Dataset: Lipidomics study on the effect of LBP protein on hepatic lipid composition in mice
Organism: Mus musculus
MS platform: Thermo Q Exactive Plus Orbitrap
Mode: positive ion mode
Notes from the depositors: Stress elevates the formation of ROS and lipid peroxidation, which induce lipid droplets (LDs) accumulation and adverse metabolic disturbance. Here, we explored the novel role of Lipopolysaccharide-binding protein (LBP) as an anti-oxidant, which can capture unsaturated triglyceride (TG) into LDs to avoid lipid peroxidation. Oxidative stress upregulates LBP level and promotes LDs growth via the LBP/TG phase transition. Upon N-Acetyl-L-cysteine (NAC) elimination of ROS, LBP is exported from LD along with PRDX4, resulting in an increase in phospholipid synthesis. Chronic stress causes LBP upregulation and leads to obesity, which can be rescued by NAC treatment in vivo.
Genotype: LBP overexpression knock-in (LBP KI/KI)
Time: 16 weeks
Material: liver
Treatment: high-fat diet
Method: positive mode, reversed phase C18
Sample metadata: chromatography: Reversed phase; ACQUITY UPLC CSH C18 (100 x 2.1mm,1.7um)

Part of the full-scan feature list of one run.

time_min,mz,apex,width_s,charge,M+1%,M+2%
9.22,1568.158,8.5e5,7,-,-,-
9.22,301.546,8.3e5,11,-,-,-
9.22,749.536,5.4e5,5,-,-,-
9.22,856.510,5.0e5,17,-,-,-
9.24,1570.107,2.4e6,7,1,88,43
9.24,1148.846,1.9e6,5,-,-,-
9.24,758.185,1.5e6,8,-,-,-
9.24,777.545,1.4e6,5,2,84,-
9.24,842.524,1.1e6,8,1,51,-
9.24,758.937,1.1e6,8,-,-,-
9.24,785.530,9.3e5,8,2,55,-
9.24,1527.123,9.2e5,8,2,171,-
9.24,811.540,8.1e5,7,2,117,-
9.24,838.558,7.2e5,11,-,-,-
9.24,820.026,4.5e5,5,-,-,-
9.24,371.317,3.4e5,13,-,-,-
9.24,353.270,3.1e5,25,-,-,-
9.26,902.820,2.0e6,9,-,-,-
9.26,1198.807,1.4e6,7,1,41,-
9.26,1593.090,7.2e5,5,-,-,-
9.26,858.498,5.9e5,5,-,-,-
9.26,537.168,4.8e5,62,-,-,-
9.26,419.317,4.4e5,62,-,-,-
9.26,249.186,4.1e5,13,-,-,-
9.26,280.236,3.4e5,12,-,-,-
9.26,330.265,2.8e5,17,-,-,-
9.28,802.609,1.3e6,9,1,58,-
9.28,398.763,9.5e5,9,2,44,-
9.28,900.503,7.4e5,8,-,-,-
9.28,269.212,7.0e5,298,-,-,-
9.28,878.522,6.0e5,9,-,-,-
9.28,612.559,4.9e5,48,-,-,-
9.28,286.239,4.0e5,34,-,-,-
9.28,864.523,3.4e5,12,-,-,-
9.30,280.163,4.9e5,67,-,-,-
9.33,794.063,1.1e6,5,2,48,-
9.33,842.571,7.5e5,4,1,61,-
9.35,822.544,2.3e6,7,1,46,23
9.35,874.558,1.3e6,7,-,-,-
9.35,722.558,1.1e6,7,1,47,-
9.35,727.575,6.5e5,5,1,48,-
9.35,700.576,5.7e5,5,1,56,-
9.35,690.510,3.6e5,4,-,-,-
9.35,1498.089,3.3e5,5,1,114,-
9.35,436.344,1.9e5,39,-,-,-
9.37,1194.824,1.5e6,6,1,82,28
9.37,1480.042,1.4e6,4,1,91,-
9.37,1524.104,7.6e5,5,-,-,-
9.37,778.479,6.8e5,6,1,46,-
9.37,599.506,5.4e5,5,-,-,-
9.37,852.477,4.8e5,5,1,54,-
9.37,843.637,4.5e5,5,-,-,-
9.37,841.646,4.5e5,5,-,-,-
9.37,1216.758,3.4e5,5,-,-,-
9.37,795.529,2.7e5,5,-,-,-
9.37,384.336,2.6e5,50,-,-,-
9.37,1568.069,2.5e5,4,1,138,-
9.37,735.499,2.4e5,4,-,-,-
9.37,235.170,2.2e5,6,-,-,-
9.37,288.254,1.4e5,11,-,-,-
9.37,438.381,1.2e5,8,-,-,-
9.37,551.505,1.1e5,9,-,-,-
9.37,516.391,8.4e4,8,-,-,-
9.39,1222.853,4.8e5,5,1,78,-
9.39,1199.780,3.8e5,5,1,89,-
9.39,846.461,3.0e5,5,1,48,-
9.39,300.146,2.8e5,53,-,-,-
9.39,824.477,2.2e5,5,-,-,-
9.39,882.457,1.8e5,5,-,-,-
9.39,223.170,1.6e5,45,-,-,-
9.39,840.450,1.6e5,7,-,-,-
9.39,210.134,1.3e5,9,-,-,-
9.39,298.275,1.2e5,5,-,-,-
9.39,496.342,9.7e4,8,-,-,-
9.39,209.118,9.2e4,8,-,-,-
9.41,792.591,1.0e6,11,1,41,-
9.41,1506.058,4.4e5,7,1,90,-
9.43,430.382,1.4e6,7,1,31,-
9.43,429.375,6.2e5,7,-,-,-
9.43,452.364,5.3e5,7,-,-,-
9.43,288.923,2.1e5,13,-,-,-
9.43,778.541,1.9e5,7,-,-,-
9.43,226.953,1.6e5,8,-,-,-
9.46,878.492,4.4e5,7,1,57,-
9.46,872.477,3.7e5,7,1,52,-
9.46,850.495,3.5e5,7,-,-,-
9.46,365.107,3.3e5,13,-,-,-
9.46,853.645,2.8e5,5,-,-,-
9.46,888.448,2.7e5,5,-,-,-
9.46,274.275,2.6e5,52,-,-,-
9.46,946.481,1.6e5,5,1,82,-
9.46,940.464,1.5e5,7,-,-,-
9.46,883.770,1.2e5,5,-,-,-
9.46,283.228,1.0e5,7,-,-,-
9.48,810.505,2.2e6,7,1,48,-
9.48,1532.073,1.2e6,4,-,-,-
9.48,720.557,1.0e6,7,1,46,-
9.48,818.610,7.1e5,7,1,57,-
9.48,804.495,7.1e5,7,1,51,-
9.48,881.759,6.8e5,22,-,-,-
